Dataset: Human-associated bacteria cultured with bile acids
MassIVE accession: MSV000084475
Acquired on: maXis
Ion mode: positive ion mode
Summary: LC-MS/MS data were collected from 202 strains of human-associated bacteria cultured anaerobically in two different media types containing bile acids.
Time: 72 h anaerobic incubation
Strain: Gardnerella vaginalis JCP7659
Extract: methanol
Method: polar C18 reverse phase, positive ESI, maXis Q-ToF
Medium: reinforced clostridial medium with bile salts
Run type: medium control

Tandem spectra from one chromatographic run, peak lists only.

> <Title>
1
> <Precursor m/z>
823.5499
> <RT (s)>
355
823.545;100, 437.259;59, 449.254;54, 431.241;32, 467.262;28, 432.264;16, 437.193;15, 450.250;14
416.287;13, 415.278;13, 468.268;11, 628.398;9, 500.280;8, 632.394;8, 438.266;8, 438.406;8
668.157;7, 332.153;7

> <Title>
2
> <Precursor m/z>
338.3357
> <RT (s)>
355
321.251;100, 95.066;65, 93.051;55, 100.058;54, 83.066;52, 149.120;52, 81.050;51, 97.047;50
114.074;49, 109.083;43, 111.062;39, 133.087;39, 322.249;38, 107.069;34, 163.131;32, 79.035;29
121.086;24, 265.190;23

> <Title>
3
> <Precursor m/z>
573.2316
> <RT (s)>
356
437.258;100, 438.264;17, 505.250;16, 573.239;14, 431.240;9, 506.243;8, 340.672;6, 391.203;6
179.069;6, 161.006;5, 491.215;5, 279.027;5, 538.105;5, 226.939;5, 231.157;5, 198.972;5
467.263;5, 288.186;4

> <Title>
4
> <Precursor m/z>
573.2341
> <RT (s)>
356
437.258;100, 438.269;18, 505.258;16, 431.228;10, 412.854;7, 303.203;6, 183.137;6, 360.867;5
527.233;5, 482.340;5, 438.212;5, 372.891;5, 90.959;5, 184.047;5, 413.242;5, 517.027;5
298.871;4, 340.920;4

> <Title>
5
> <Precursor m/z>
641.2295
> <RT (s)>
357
437.259;100, 505.248;42, 573.238;37, 574.237;21, 438.271;20, 168.919;11, 579.173;11, 354.278;11
194.920;11, 437.189;10, 328.155;9, 366.832;9, 573.180;9, 583.284;9, 246.120;9, 466.879;9
357.274;8, 529.292;8

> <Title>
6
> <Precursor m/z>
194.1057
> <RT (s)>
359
135.029;100, 107.030;40, 136.031;10, 77.022;10, 102.932;9, 137.078;7, 169.119;7, 170.993;7

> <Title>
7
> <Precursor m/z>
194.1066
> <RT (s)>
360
135.028;100, 107.032;96, 194.107;16, 152.991;13, 77.018;10, 95.030;7, 150.954;6, 136.031;5

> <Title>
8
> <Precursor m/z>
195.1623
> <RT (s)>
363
135.030;100, 107.032;46, 136.031;15, 174.963;11, 98.037;8, 108.040;8, 91.035;6, 77.015;6
150.076;5, 122.069;5, 178.074;5, 161.044;5, 138.934;4, 79.031;3

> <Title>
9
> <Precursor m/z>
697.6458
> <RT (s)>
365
360.317;100, 361.325;25, 288.909;23, 479.185;11, 558.414;9, 511.110;8, 356.179;8, 187.963;7
537.209;7, 296.871;7, 298.934;7, 478.931;7, 195.100;7, 200.936;7, 448.797;6, 378.257;6
400.836;6, 539.642;6

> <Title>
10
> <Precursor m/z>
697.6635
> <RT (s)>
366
360.320;100, 158.954;44, 361.322;38, 288.918;29, 226.938;16, 193.079;15, 90.958;14, 184.880;14
336.876;12, 410.991;11, 282.282;11, 437.187;11, 665.861;11, 155.140;10, 280.981;10, 492.987;10
652.122;10, 273.910;10

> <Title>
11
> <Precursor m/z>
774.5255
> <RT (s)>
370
437.191;100, 438.187;18, 90.958;12, 573.239;12, 158.949;9, 692.739;8, 709.027;7, 362.920;6
757.669;6, 230.964;6, 219.028;6, 370.216;6, 628.249;6, 227.938;6, 342.905;5, 360.323;5
493.872;5, 738.803;5

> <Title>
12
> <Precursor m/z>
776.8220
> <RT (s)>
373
437.195;100, 438.195;43, 90.956;12, 506.956;11, 158.950;10, 175.945;9, 200.949;8, 474.755;8
680.929;8, 734.834;8, 128.944;8, 377.236;7, 446.928;7, 175.019;7, 191.057;7, 302.916;7
434.859;6, 191.914;6

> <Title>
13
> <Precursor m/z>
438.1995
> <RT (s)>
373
438.203;100, 232.900;81, 115.068;79, 134.989;69, 278.999;66, 173.991;58, 392.217;58, 221.146;57
128.938;52, 210.175;52, 302.895;51, 311.126;51, 135.099;42, 414.767;42, 165.952;36, 301.171;30

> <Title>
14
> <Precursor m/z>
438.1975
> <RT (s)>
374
438.197;100, 283.251;48, 128.938;45, 189.078;28, 84.060;24, 348.993;23, 373.209;23, 365.142;22
159.014;21, 140.944;20, 157.999;20, 124.944;20, 287.152;19, 288.025;19, 237.165;18, 405.298;18
340.314;15, 224.937;11

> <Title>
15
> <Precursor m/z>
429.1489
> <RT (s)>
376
90.958;100, 158.950;48, 193.074;11, 334.072;10, 298.038;9, 293.201;9, 226.940;8, 360.312;8
128.947;8, 385.275;8, 157.086;6

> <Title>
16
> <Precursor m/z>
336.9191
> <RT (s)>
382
97.083;100, 97.046;98, 95.067;82, 111.099;75, 303.301;75, 83.066;68, 121.084;66, 135.100;63
114.073;56, 81.050;55, 149.120;54, 321.306;45, 109.082;45, 111.064;44, 125.080;44, 128.091;42
107.069;41, 93.050;36

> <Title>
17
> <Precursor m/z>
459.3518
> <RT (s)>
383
459.350;100, 184.875;15, 378.002;12, 105.052;12, 457.274;12, 120.969;11, 138.047;11, 284.833;11
393.127;10, 299.126;10, 415.268;10, 128.937;10, 252.950;8, 288.081;8, 210.998;7, 223.065;6
385.810;6, 354.817;6

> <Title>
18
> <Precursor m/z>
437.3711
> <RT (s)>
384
404.305;100, 158.963;88, 105.058;85, 385.315;79, 394.257;74, 402.351;65, 173.119;63, 233.177;63
275.207;63, 220.088;61, 403.312;60, 109.083;55, 135.096;52, 263.091;52, 303.234;51, 349.186;51
367.286;48, 137.116;46

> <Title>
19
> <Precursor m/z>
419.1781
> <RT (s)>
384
419.179;100, 90.957;24, 321.135;16, 349.004;11, 145.977;9, 255.898;9, 80.928;8, 84.036;8
320.157;8, 146.964;8, 82.927;7, 128.939;7, 145.083;7, 221.042;7, 119.067;7, 303.109;6
403.266;6, 193.037;6

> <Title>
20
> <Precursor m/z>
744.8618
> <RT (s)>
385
200.940;100, 336.922;29, 226.941;16, 128.938;10, 614.039;8, 521.249;8, 677.112;8, 731.098;8
402.844;7, 278.120;7, 498.119;7, 158.948;7, 343.124;7, 406.962;7, 435.123;7, 612.834;7
627.372;6, 388.834;6

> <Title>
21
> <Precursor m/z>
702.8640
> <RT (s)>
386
226.940;100, 158.950;19, 361.316;17, 362.915;13, 362.844;12, 365.128;12, 294.944;11, 429.862;11
80.927;10, 665.088;9, 162.129;9, 90.960;8, 97.082;8, 252.869;8, 86.077;8, 384.964;8
396.006;8, 378.872;8

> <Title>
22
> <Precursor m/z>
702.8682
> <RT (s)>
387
226.939;100, 90.956;25, 365.136;19, 476.840;16, 158.950;14, 303.186;13, 174.093;13, 361.220;12
409.178;11, 570.824;11, 294.935;10, 362.930;10, 230.954;9, 503.438;9, 295.853;9, 176.962;9
364.846;9, 372.886;9

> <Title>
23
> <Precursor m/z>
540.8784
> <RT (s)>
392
200.940;100, 311.287;24, 226.867;16, 184.882;12, 539.321;12, 282.155;11, 294.861;11, 209.066;8
259.120;8, 274.276;8, 158.949;7, 507.784;7, 258.254;7, 338.866;7, 320.246;7, 252.879;6
226.909;6, 295.145;6

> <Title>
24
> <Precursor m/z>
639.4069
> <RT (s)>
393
639.409;100, 184.878;10, 362.855;8, 551.524;8, 345.180;7, 437.258;7, 573.236;7, 217.089;7
371.890;7, 156.928;6, 279.183;6, 300.041;6, 158.949;6, 242.838;6, 506.984;6, 569.311;6
391.175;6, 232.972;6

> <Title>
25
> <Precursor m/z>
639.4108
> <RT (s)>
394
639.405;100, 226.938;19, 551.501;18, 294.157;14, 228.947;12, 363.850;11, 116.978;11, 553.507;10
181.083;10, 162.894;9, 636.491;9, 164.075;9, 232.008;9, 218.906;8, 231.027;8, 313.266;8
165.037;8, 195.095;8

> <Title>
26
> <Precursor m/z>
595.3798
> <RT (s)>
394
595.386;100, 184.877;32, 200.942;21, 226.938;9, 320.859;8, 341.358;7, 312.320;7, 284.285;6
409.111;6, 90.956;6, 91.036;6, 253.867;6, 427.182;6, 492.790;6, 252.862;6, 287.137;6
291.846;6, 83.039;5

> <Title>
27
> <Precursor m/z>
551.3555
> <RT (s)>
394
551.347;100, 200.937;15, 184.873;14, 302.858;12, 268.296;11, 128.936;11, 373.697;11, 396.063;10
548.367;9, 297.320;9, 298.337;9, 166.958;9, 416.945;8, 168.046;8, 346.227;8, 411.302;8
179.051;8, 345.180;8

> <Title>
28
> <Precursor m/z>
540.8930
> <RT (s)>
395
200.941;100, 184.875;17, 284.291;15, 226.947;13, 97.086;11, 256.252;10, 285.290;10, 312.288;9
252.870;8, 90.958;7, 128.940;7, 83.043;6, 481.272;6, 257.254;6, 538.309;6, 82.924;5
158.950;5, 294.855;5

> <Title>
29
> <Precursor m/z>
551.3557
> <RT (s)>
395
551.354;100, 345.234;13, 403.147;11, 152.068;9, 508.281;9, 357.136;8, 372.842;8, 377.274;8
399.903;7, 185.120;7, 437.252;7, 228.865;6, 505.252;6, 312.171;6, 519.257;6, 549.407;5
529.481;5, 549.262;4

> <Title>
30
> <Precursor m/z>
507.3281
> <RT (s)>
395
507.324;100, 185.880;9, 287.148;9, 99.065;9, 325.119;8, 303.829;8, 183.082;8, 201.232;8
208.091;8, 446.311;8, 155.055;7, 297.119;7, 370.207;7, 98.015;7, 266.029;7, 265.127;7
438.202;7, 282.829;6

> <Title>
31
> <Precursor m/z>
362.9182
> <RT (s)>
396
90.958;100, 158.948;26, 226.938;24, 279.079;12, 149.007;10, 159.953;9, 193.022;8, 348.151;8
361.100;8, 360.323;5

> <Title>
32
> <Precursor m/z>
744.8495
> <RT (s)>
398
200.942;100, 336.923;42, 90.959;30, 459.416;14, 406.755;13, 128.938;12, 506.856;10, 236.155;10
706.841;10, 184.140;10, 477.190;10, 158.947;9, 224.229;9, 426.819;9, 383.181;8, 389.962;8
404.835;8, 270.979;8

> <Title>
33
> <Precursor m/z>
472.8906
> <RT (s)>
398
200.940;100, 471.332;23, 158.950;17, 334.882;17, 378.952;17, 463.236;17, 400.008;16, 128.939;15
345.110;14, 428.332;14, 202.949;13, 381.317;13, 149.081;12, 229.138;12, 288.978;12, 297.152;12
234.934;11, 435.305;11

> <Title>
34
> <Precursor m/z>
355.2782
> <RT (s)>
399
355.278;100, 149.049;17, 77.987;12, 102.039;11, 109.084;11, 212.939;10, 119.032;10, 177.154;10
217.914;10, 178.118;9, 173.093;9, 182.076;9, 318.183;8, 127.041;8, 237.097;7, 242.838;7
312.331;7, 215.169;7

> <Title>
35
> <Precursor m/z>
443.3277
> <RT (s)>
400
184.875;100, 174.943;78, 440.435;78, 303.860;65, 191.094;63, 238.918;63, 301.129;55, 185.875;43
158.949;37

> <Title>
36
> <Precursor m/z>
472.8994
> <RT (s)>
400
200.941;100, 158.948;9, 471.243;8, 174.144;7, 226.941;6, 353.275;6, 141.040;6, 230.243;6
317.236;6, 184.878;6, 429.304;6, 249.055;6, 435.212;6, 251.195;5, 132.953;5, 316.149;5
368.036;5, 429.372;5

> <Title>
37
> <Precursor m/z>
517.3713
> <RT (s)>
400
517.373;100, 128.935;18, 473.249;12, 90.959;10, 175.025;10, 515.324;8, 514.810;6, 166.040;6
354.816;6, 419.993;6, 242.842;6, 297.284;6, 457.285;6, 459.152;6, 324.113;5, 184.880;4
211.182;4

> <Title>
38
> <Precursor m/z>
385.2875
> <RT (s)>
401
385.289;100, 119.036;8, 96.996;8, 184.872;8, 314.282;8, 211.078;7, 196.968;7, 184.057;6

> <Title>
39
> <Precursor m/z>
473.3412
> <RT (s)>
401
200.941;100, 473.345;66, 134.986;11, 158.951;11, 174.944;9, 241.271;7, 233.220;7, 311.139;7
224.875;6, 227.947;6, 181.144;6, 360.039;6, 360.868;5, 303.258;5, 427.323;5, 90.955;5
204.968;5, 403.300;5

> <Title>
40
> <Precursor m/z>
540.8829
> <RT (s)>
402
200.940;100, 256.253;25, 158.950;17, 284.283;15, 311.289;15, 184.874;14, 257.255;11, 283.254;11
537.264;10, 336.922;7, 346.240;7, 223.058;7, 161.115;6, 312.289;6, 312.319;6, 401.258;6
144.036;5, 334.966;5

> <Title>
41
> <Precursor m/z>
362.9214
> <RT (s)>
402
90.957;100, 158.949;57, 133.051;18, 226.939;10, 167.978;8, 189.115;8, 109.011;7, 184.878;6
301.205;5, 227.869;5, 164.021;4

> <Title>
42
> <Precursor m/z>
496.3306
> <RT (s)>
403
226.941;100, 158.949;85, 90.958;57, 83.041;24, 496.324;23, 230.234;14, 84.047;10, 241.068;10
291.128;10, 93.049;9, 311.291;9, 435.302;9, 493.275;8, 475.174;8, 322.159;7, 481.386;7
231.123;7, 250.163;7

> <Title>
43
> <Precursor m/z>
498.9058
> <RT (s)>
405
158.951;100, 90.957;80, 83.042;26, 226.939;24, 497.320;13, 182.880;13, 496.316;12, 496.833;11
256.065;9, 124.841;9, 226.868;8, 257.171;8, 274.265;8, 184.874;7, 191.108;7, 438.396;7
453.255;7, 185.877;7

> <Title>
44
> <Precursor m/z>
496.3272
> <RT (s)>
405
226.942;100, 158.950;92, 90.959;45, 496.326;23, 453.254;19, 83.041;11, 357.142;11, 184.878;9
213.232;8, 316.966;8, 395.249;7, 91.962;7, 226.868;7, 240.251;7, 427.214;7, 118.011;7
197.174;6, 199.008;6

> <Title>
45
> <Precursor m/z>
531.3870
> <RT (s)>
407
531.382;100, 283.252;47, 200.939;30, 90.960;22, 256.254;19, 480.484;14, 472.312;12, 226.939;11
147.060;11, 188.092;10, 158.951;9, 528.197;9, 249.987;9, 286.830;9, 250.176;8, 361.148;8
305.232;8, 149.115;8

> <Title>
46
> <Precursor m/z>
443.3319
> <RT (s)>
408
443.328;100, 128.940;18, 231.074;8, 183.084;8, 284.847;8, 221.140;8, 262.862;7, 441.360;6
343.988;5, 377.243;5, 224.865;4, 230.236;4, 401.324;4, 305.231;4, 373.166;4

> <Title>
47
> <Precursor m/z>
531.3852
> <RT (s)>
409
531.384;100, 283.254;46, 90.961;15, 200.939;14, 226.942;11, 284.255;9, 347.772;8, 85.080;7
256.958;7, 399.216;7, 516.663;7, 128.939;6, 425.298;6, 494.259;6, 262.838;6, 503.302;6
256.251;6, 374.953;6

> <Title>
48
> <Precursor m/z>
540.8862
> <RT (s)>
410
200.941;100, 256.253;23, 284.287;17, 283.260;17, 311.290;14, 312.290;11, 302.296;8, 257.258;5
184.875;5, 158.954;5, 294.857;5, 274.280;5, 336.928;4, 285.290;4, 272.251;4, 362.842;3
258.259;3, 381.158;3

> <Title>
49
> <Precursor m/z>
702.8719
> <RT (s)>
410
226.941;100, 158.952;32, 362.918;18, 430.833;9, 362.847;8, 227.943;8, 226.862;7, 215.964;6
430.894;6, 90.957;5, 361.896;5, 428.843;5, 364.922;5, 599.137;5, 228.999;5, 350.350;5
462.882;5, 163.018;4

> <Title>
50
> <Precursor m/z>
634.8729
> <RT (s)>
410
226.941;100, 158.948;19, 294.852;16, 362.918;11, 227.947;10, 361.968;9, 128.961;9, 90.957;9
231.055;9, 430.846;8, 386.108;8, 315.182;8, 362.846;8, 580.893;7, 210.101;7, 292.934;7
294.935;7, 362.950;7

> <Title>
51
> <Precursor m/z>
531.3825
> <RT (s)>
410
531.385;100, 283.254;61, 284.256;13, 226.942;12, 200.942;10, 90.957;9, 285.253;9, 120.970;7
149.121;7, 425.309;6, 104.981;6, 255.222;6, 311.281;6, 191.119;6, 282.819;6, 236.916;6
214.110;5, 528.509;5

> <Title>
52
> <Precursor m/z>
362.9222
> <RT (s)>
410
90.958;100, 158.950;33, 226.940;12, 91.960;6, 157.083;3, 361.130;3, 195.121;3, 135.106;3
142.985;3, 77.949;3, 159.952;3, 169.030;3, 77.017;3, 121.086;3, 361.190;3, 253.088;2
158.914;2, 361.240;2

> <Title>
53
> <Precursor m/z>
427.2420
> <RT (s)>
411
90.958;100, 158.950;38, 226.940;12, 357.150;12, 315.111;10, 184.877;8, 244.129;7, 427.248;6
179.080;6, 167.090;5, 240.258;4, 256.063;4, 379.239;4, 128.939;4, 311.134;4, 111.097;4
246.758;3, 309.156;3

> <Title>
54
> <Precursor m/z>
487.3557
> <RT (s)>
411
487.357;100, 228.220;13, 90.958;12, 216.911;9, 485.346;7, 148.975;7, 283.259;7, 264.921;6
355.875;6, 287.025;6, 80.928;6, 91.037;5, 245.133;5, 268.167;5, 485.115;5, 88.055;4
197.141;4, 348.112;4

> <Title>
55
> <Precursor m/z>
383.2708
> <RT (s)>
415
383.270;100, 247.063;9, 341.366;8, 128.090;8, 326.129;8, 151.062;8, 313.174;8, 83.064;7
121.045;7, 173.087;7, 300.947;6, 338.332;6, 309.121;4

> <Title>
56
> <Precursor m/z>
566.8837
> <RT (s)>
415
226.942;100, 90.957;48, 158.948;37, 284.289;14, 184.878;9, 228.941;8, 362.923;8, 564.595;5
563.385;5, 193.067;5, 382.861;4, 246.117;4, 299.289;4, 300.303;4, 312.293;4, 159.948;4
235.093;4, 475.295;4

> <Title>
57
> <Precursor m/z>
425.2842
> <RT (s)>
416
357.146;100, 315.114;36, 425.279;35, 210.183;29, 90.963;26, 244.841;18, 184.887;17, 87.999;16
219.017;16, 116.036;15, 378.247;14, 107.068;14, 343.166;14, 342.134;13, 286.831;11, 113.077;11
161.008;11, 243.833;10

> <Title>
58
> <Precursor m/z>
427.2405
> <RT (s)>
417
90.957;100, 158.949;56, 425.283;18, 226.938;17, 167.090;14, 301.204;9, 357.142;8, 358.139;8
197.063;7, 321.205;7, 108.967;7, 195.082;6, 267.034;5, 425.401;5, 185.873;5, 116.034;5
170.989;5, 124.108;5

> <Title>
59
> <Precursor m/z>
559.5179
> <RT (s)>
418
559.518;100, 158.948;23, 226.937;21, 90.957;15, 184.875;6, 200.941;6, 357.136;6, 557.261;6
148.965;6, 501.376;5, 352.920;4, 557.450;4, 290.942;4, 97.080;4, 122.931;4, 242.905;4
288.147;4, 359.144;4

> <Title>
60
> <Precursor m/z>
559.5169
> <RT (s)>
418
559.515;100, 128.938;19, 90.957;18, 200.943;9, 357.145;9, 226.944;7, 216.911;7, 358.137;5
538.942;5, 132.046;5, 162.892;5, 408.741;4, 108.970;4, 347.254;4, 171.989;4, 557.328;4
236.125;4, 256.249;4

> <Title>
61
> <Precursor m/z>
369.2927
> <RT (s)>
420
369.291;100, 184.878;14, 220.103;10, 88.055;8, 311.159;8, 186.875;8, 202.876;8, 316.073;7
269.121;7, 204.917;6, 283.252;6, 299.052;5, 260.009;5, 304.973;5, 367.279;5, 185.879;5
295.138;5

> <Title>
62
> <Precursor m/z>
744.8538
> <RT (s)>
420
200.941;100, 336.922;46, 226.940;15, 404.906;13, 437.193;8, 472.821;8, 90.957;7, 472.905;7
158.954;6, 567.142;6, 378.914;6, 499.239;6, 472.958;6, 446.897;5, 224.985;5, 352.830;5
499.158;5, 336.843;5

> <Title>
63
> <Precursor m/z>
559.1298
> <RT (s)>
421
559.131;100, 311.285;12, 226.940;12, 283.253;8, 505.208;8, 90.956;6, 128.930;5, 357.134;5
557.443;5, 80.929;5, 301.197;4, 288.066;4, 162.984;4, 181.127;3, 186.886;3, 235.052;3
144.916;3, 184.971;3

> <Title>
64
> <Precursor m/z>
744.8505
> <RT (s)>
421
200.940;100, 336.920;40, 404.911;12, 196.098;5, 268.936;5, 120.952;4, 451.254;4, 472.732;4
378.901;4, 201.946;4, 337.918;4, 411.171;4, 310.925;4, 388.843;4, 90.951;3, 402.838;3
606.548;3, 234.950;3

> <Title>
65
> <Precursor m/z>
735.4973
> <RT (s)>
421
83.041;100, 226.942;57, 90.956;42, 691.517;26, 200.937;23, 216.915;17, 475.282;11, 465.025;10
184.063;10, 224.864;10, 259.060;9, 260.113;9, 641.468;9, 111.026;9, 185.060;9, 311.175;9
420.903;9, 733.540;8

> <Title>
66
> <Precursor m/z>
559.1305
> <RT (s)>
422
559.130;100, 301.202;11, 283.251;11, 311.286;10, 200.940;9, 158.949;5, 284.258;5, 90.956;4
184.874;4, 216.912;4, 226.944;4, 250.168;4, 357.140;4, 300.051;3, 218.902;3, 210.020;3
259.121;3, 358.147;3

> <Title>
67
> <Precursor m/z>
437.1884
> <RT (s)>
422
437.189;100, 184.876;70, 301.203;12, 303.109;9, 252.866;8, 239.204;6, 186.878;6, 210.172;5
242.835;5, 433.361;5, 363.144;4, 185.873;4, 366.241;4, 399.285;4, 367.280;4, 151.130;4
279.115;4, 285.218;4
